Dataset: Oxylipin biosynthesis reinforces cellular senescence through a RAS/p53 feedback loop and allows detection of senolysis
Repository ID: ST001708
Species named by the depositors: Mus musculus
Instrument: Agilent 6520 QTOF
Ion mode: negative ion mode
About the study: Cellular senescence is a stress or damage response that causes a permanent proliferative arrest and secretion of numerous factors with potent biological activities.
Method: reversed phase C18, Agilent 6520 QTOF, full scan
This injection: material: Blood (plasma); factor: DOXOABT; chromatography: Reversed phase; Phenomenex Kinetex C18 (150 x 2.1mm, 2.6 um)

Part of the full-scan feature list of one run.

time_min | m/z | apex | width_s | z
22.28 | 539.375 | 2.0e3 | 10 | -
22.28 | 465.009 | 1.9e3 | 70 | -
22.28 | 519.346 | 1.9e3 | 9 | -
22.28 | 382.339 | 1.8e3 | 18 | -
22.28 | 511.372 | 1.6e3 | 11 | -
22.28 | 427.055 | 1.6e3 | 30 | -
22.28 | 541.370 | 1.6e3 | 10 | -
22.28 | 425.309 | 1.6e3 | 7 | -
22.30 | 153.090 | 2.7e3 | 23 | -
22.30 | 325.245 | 2.1e3 | 14 | -
22.30 | 159.068 | 1.6e3 | 18 | -
22.30 | 111.079 | 1.6e3 | 21 | -
22.30 | 339.260 | 1.6e3 | 7 | -
22.31 | 727.588 | 1.7e3 | 14 | -
22.31 | 284.933 | 1.2e3 | 15 | -
22.33 | 599.522 | 3.1e3 | 15 | 1
22.33 | 738.349 | 2.9e3 | 55 | -
22.33 | 257.169 | 2.6e3 | 13 | -
22.33 | 702.596 | 1.5e3 | 12 | -
22.33 | 405.297 | 1.4e3 | 10 | -
22.33 | 313.208 | 1.3e3 | 12 | -
22.35 | 393.317 | 1.5e3 | 7 | -
22.35 | 375.288 | 1.4e3 | 7 | -
22.35 | 233.155 | 1.2e3 | 9 | -
22.38 | 639.455 | 3.1e3 | 6 | -
22.38 | 439.325 | 2.4e3 | 19 | -
22.38 | 194.988 | 2.3e3 | 8 | -
22.38 | 321.173 | 1.9e3 | 21 | -
22.38 | 293.174 | 1.4e3 | 10 | -
22.38 | 507.373 | 1.4e3 | 9 | -
22.38 | 771.509 | 1.3e3 | 9 | -
22.40 | 384.234 | 1.5e3 | 6 | -
22.40 | 397.291 | 1.2e3 | 12 | -
22.41 | 641.569 | 2.5e3 | 36 | -
22.41 | 437.333 | 1.4e3 | 23 | -
22.41 | 311.231 | 1.4e3 | 18 | -
22.41 | 179.140 | 1.4e3 | 8 | -
22.43 | 491.339 | 1.8e3 | 8 | -
22.43 | 455.314 | 1.8e3 | 18 | -
22.43 | 571.376 | 1.7e3 | 15 | -
22.43 | 557.356 | 1.6e3 | 6 | -
22.43 | 776.421 | 1.6e3 | 33 | -
22.45 | 143.104 | 1.5e3 | 35 | -
22.47 | 137.095 | 2.3e3 | 63 | -
22.47 | 139.108 | 2.1e3 | 76 | -
22.47 | 171.102 | 2.1e3 | 7 | -
22.47 | 151.110 | 1.4e3 | 21 | -
22.47 | 93.033 | 1.4e3 | 39 | -
22.48 | 269.236 | 3.1e3 | 9 | -
22.48 | 390.302 | 2.2e3 | 9 | -
22.48 | 462.351 | 2.2e3 | 26 | -
22.48 | 609.447 | 1.7e3 | 8 | -
22.48 | 457.305 | 1.7e3 | 9 | -
22.48 | 341.241 | 1.7e3 | 22 | -
22.48 | 241.212 | 1.5e3 | 39 | -
22.50 | 137.060 | 1.7e3 | 28 | -
22.52 | 157.084 | 2.5e3 | 27 | -
22.52 | 143.067 | 1.9e3 | 25 | -
22.52 | 89.025 | 1.6e3 | 20 | -
22.52 | 151.075 | 1.5e3 | 28 | -
22.52 | 133.053 | 1.5e3 | 52 | -
22.52 | 642.572 | 1.5e3 | 61 | -
22.52 | 183.065 | 1.4e3 | 12 | -
22.53 | 186.103 | 3.3e3 | 49 | -
22.53 | 403.290 | 2.8e3 | 25 | -
22.53 | 669.438 | 2.8e3 | 8 | -
22.53 | 555.366 | 1.9e3 | 12 | -
22.53 | 471.295 | 1.8e3 | 11 | -
22.53 | 583.373 | 1.7e3 | 8 | -
22.53 | 437.312 | 1.5e3 | 12 | -
22.55 | 313.199 | 1.9e3 | 8 | -
22.55 | 241.143 | 1.7e3 | 10 | -
22.55 | 165.126 | 1.4e3 | 13 | -
22.57 | 257.173 | 2.9e3 | 21 | -
22.57 | 111.078 | 2.3e3 | 14 | -
22.57 | 131.070 | 2.0e3 | 106 | -
22.57 | 167.071 | 1.7e3 | 43 | -
22.57 | 195.169 | 1.7e3 | 9 | -
22.57 | 379.305 | 1.5e3 | 13 | -
22.57 | 646.610 | 1.3e3 | 38 | -
22.58 | 569.378 | 1.6e3 | 9 | -
22.58 | 1121.327 | 1.6e3 | 21 | -
22.58 | 629.378 | 1.2e3 | 13 | -
22.60 | 169.086 | 3.2e3 | 49 | -
22.60 | 925.113 | 3.1e3 | 42 | -
22.60 | 325.237 | 2.2e3 | 14 | -
22.60 | 165.090 | 1.3e3 | 16 | -
22.60 | 709.943 | 1.2e3 | 34 | -
22.62 | 489.324 | 2.4e3 | 33 | -
22.62 | 221.153 | 2.3e3 | 18 | -
22.62 | 965.595 | 2.3e3 | 26 | -
22.62 | 384.231 | 1.3e3 | 23 | -
22.62 | 181.154 | 1.2e3 | 18 | -
22.62 | 411.313 | 1.2e3 | 8 | -
22.63 | 512.475 | 3.3e3 | 15 | -
22.65 | 181.121 | 1.7e3 | 15 | -
22.67 | 155.070 | 3.1e3 | 52 | -
22.67 | 127.073 | 3.0e3 | 31 | -
22.68 | 392.212 | 2.6e3 | 28 | -
22.68 | 697.450 | 2.1e3 | 7 | -
22.68 | 893.660 | 2.0e3 | 4 | -
22.68 | 653.437 | 1.9e3 | 10 | -
22.68 | 439.309 | 1.8e3 | 6 | -
22.68 | 513.336 | 1.4e3 | 8 | -
22.68 | 702.591 | 1.3e3 | 30 | -
22.70 | 295.223 | 1.5e3 | 14 | -
22.73 | 425.301 | 3.2e3 | 15 | -
22.73 | 341.243 | 1.9e3 | 10 | -
22.75 | 317.249 | 1.8e3 | 37 | -
22.75 | 305.248 | 1.2e3 | 11 | -
22.77 | 159.069 | 1.9e3 | 16 | -
22.77 | 165.124 | 1.3e3 | 15 | -
22.79 | 697.461 | 2.2e3 | 10 | -
22.79 | 855.556 | 1.3e3 | 10 | -
22.79 | 475.333 | 1.2e3 | 5 | -
22.80 | 143.035 | 2.1e3 | 72 | -
22.80 | 298.227 | 1.9e3 | 30 | -
22.80 | 153.054 | 1.9e3 | 11 | -
22.80 | 167.140 | 1.4e3 | 39 | -
22.82 | 535.450 | 2.8e3 | 27 | -
22.82 | 157.084 | 2.6e3 | 17 | -
22.82 | 125.060 | 2.4e3 | 69 | -
22.82 | 313.195 | 2.4e3 | 12 | -
22.82 | 727.588 | 2.3e3 | 36 | -
22.82 | 111.078 | 2.0e3 | 44 | -
22.82 | 123.044 | 1.5e3 | 16 | -
22.84 | 812.674 | 2.3e3 | 30 | -
22.84 | 891.548 | 2.0e3 | 10 | -
22.84 | 194.989 | 1.6e3 | 24 | -
22.84 | 667.412 | 1.5e3 | 6 | -
22.84 | 491.341 | 1.3e3 | 10 | -
22.85 | 155.105 | 2.5e3 | 47 | -
22.85 | 439.318 | 1.5e3 | 21 | -
22.89 | 473.301 | 2.7e3 | 17 | -
22.89 | 331.264 | 2.3e3 | 38 | -
22.89 | 585.519 | 2.1e3 | 42 | -
22.89 | 509.400 | 1.5e3 | 12 | -
22.89 | 367.273 | 1.3e3 | 11 | -
22.90 | 258.241 | 2.4e3 | 31 | -
22.90 | 533.987 | 2.4e3 | 33 | -
22.90 | 519.343 | 2.1e3 | 6 | -
22.90 | 317.246 | 1.6e3 | 26 | -
22.92 | 185.185 | 2.5e3 | 17 | -
22.94 | 213.149 | 3.0e3 | 18 | -
22.94 | 865.520 | 2.0e3 | 11 | 1
22.94 | 841.537 | 1.4e3 | 9 | -
22.94 | 725.496 | 1.3e3 | 4 | -
22.94 | 825.555 | 1.2e3 | 17 | -
22.95 | 409.331 | 1.9e3 | 12 | -
22.95 | 184.177 | 1.4e3 | 48 | -
22.97 | 127.073 | 3.1e3 | 47 | -
22.99 | 473.307 | 2.8e3 | 9 | 1
22.99 | 555.363 | 1.9e3 | 3 | -
22.99 | 933.005 | 1.4e3 | 27 | -
22.99 | 696.326 | 1.3e3 | 13 | -
22.99 | 711.457 | 1.2e3 | 8 | -
23.00 | 395.328 | 1.9e3 | 12 | -
23.00 | 157.087 | 1.9e3 | 12 | -
23.00 | 171.066 | 1.8e3 | 11 | -
23.02 | 147.066 | 1.4e3 | 26 | -
23.02 | 151.108 | 1.2e3 | 11 | -
23.04 | 837.685 | 1.2e3 | 6 | -
23.05 | 269.237 | 2.0e3 | 10 | -
23.05 | 109.065 | 1.6e3 | 110 | -
23.05 | 313.199 | 1.6e3 | 12 | -
23.07 | 221.157 | 2.1e3 | 9 | -
23.07 | 183.066 | 1.2e3 | 18 | -
23.09 | 194.988 | 2.2e3 | 19 | -
23.09 | 378.918 | 1.8e3 | 27 | -
23.09 | 541.383 | 1.6e3 | 5 | -
23.09 | 457.309 | 1.4e3 | 6 | -
23.10 | 427.302 | 1.2e3 | 5 | -
23.14 | 325.231 | 1.7e3 | 7 | -
23.14 | 364.254 | 1.6e3 | 26 | -
23.14 | 656.886 | 1.5e3 | 31 | -
23.14 | 681.455 | 1.4e3 | 5 | -
23.16 | 155.977 | 1.6e3 | 66 | -
23.16 | 284.933 | 1.5e3 | 33 | -
23.17 | 157.084 | 2.3e3 | 16 | -
23.17 | 174.967 | 1.3e3 | 44 | -
23.19 | 569.356 | 1.4e3 | 10 | -
23.21 | 305.243 | 1.3e3 | 12 | -
23.22 | 183.066 | 1.3e3 | 13 | -
23.24 | 321.173 | 1.7e3 | 7 | -
23.24 | 653.439 | 1.4e3 | 17 | -
23.24 | 355.222 | 1.2e3 | 12 | -
23.26 | 325.245 | 1.7e3 | 9 | -
23.26 | 211.136 | 1.6e3 | 7 | -
23.26 | 423.332 | 1.4e3 | 16 | -
23.27 | 153.091 | 3.2e3 | 47 | -
23.27 | 151.075 | 1.5e3 | 30 | -
23.27 | 84.010 | 1.2e3 | 12 | -
23.29 | 939.128 | 3.2e3 | 17 | 1
23.29 | 498.921 | 1.5e3 | 22 | -
23.31 | 268.954 | 2.4e3 | 96 | -
23.31 | 171.104 | 2.0e3 | 7 | -
23.31 | 195.137 | 2.0e3 | 8 | -
23.31 | 381.326 | 1.5e3 | 10 | -
23.31 | 295.219 | 1.3e3 | 12 | -
23.32 | 395.348 | 3.3e3 | 19 | -
